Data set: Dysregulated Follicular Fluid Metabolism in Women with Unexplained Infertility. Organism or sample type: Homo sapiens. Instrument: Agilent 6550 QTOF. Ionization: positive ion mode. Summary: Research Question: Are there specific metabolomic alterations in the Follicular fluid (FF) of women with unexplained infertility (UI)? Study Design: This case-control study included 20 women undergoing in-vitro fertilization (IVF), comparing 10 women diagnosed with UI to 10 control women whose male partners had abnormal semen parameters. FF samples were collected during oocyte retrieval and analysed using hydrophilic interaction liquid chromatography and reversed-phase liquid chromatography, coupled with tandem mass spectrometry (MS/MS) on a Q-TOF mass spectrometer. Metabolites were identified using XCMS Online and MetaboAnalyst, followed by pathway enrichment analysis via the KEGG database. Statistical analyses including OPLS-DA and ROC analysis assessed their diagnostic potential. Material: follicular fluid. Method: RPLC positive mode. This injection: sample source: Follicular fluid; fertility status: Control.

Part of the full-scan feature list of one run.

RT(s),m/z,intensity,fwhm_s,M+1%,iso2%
482,319.2234,6.0e3,55,-,-
482,217.1933,3.8e3,77,-,-
482,112.9987,2.2e3,78,-,-
482,146.1034,1.7e3,24,-,-
485,371.0981,6.0e3,30,34,-
485,352.2450,4.3e3,36,-,-
485,121.0636,4.1e3,59,-,-
485,329.1686,2.6e3,30,-,-
485,355.0671,2.5e3,24,-,-
489,303.2296,1.2e4,43,25,-
489,457.3612,1.1e4,46,-,-
489,340.2812,6.2e3,40,-,-
489,250.2149,4.9e3,23,-,-
489,307.1887,3.8e3,30,-,-
489,257.2231,3.1e3,52,-,-
489,281.0490,2.9e3,20,-,-
489,473.3467,2.9e3,42,-,-
489,542.2284,2.8e3,20,-,-
489,391.2783,2.8e3,59,-,-
489,261.2191,2.7e3,40,-,-
489,245.2246,2.3e3,46,-,-
489,297.0807,2.3e3,14,-,-
489,390.3158,1.9e3,37,-,-
492,157.1000,9.5e3,116,-,-
492,474.3537,9.4e3,74,37,-
492,456.3416,7.2e3,36,-,-
492,285.2195,6.4e3,43,-,-
492,548.2441,6.2e3,23,-,-
492,251.1972,3.9e3,46,-,-
492,472.3432,3.6e3,53,-,-
492,434.1663,3.3e3,26,-,-
492,853.6240,3.0e3,19,-,-
492,431.2143,2.5e3,23,-,-
492,452.2774,2.4e3,22,-,-
492,256.2977,2.3e3,24,-,-
492,606.2025,2.1e3,13,-,-
492,552.3465,2.1e3,13,-,-
495,342.2973,9.3e3,39,-,-
495,243.1728,7.9e3,39,-,-
495,298.2717,7.2e3,33,-,-
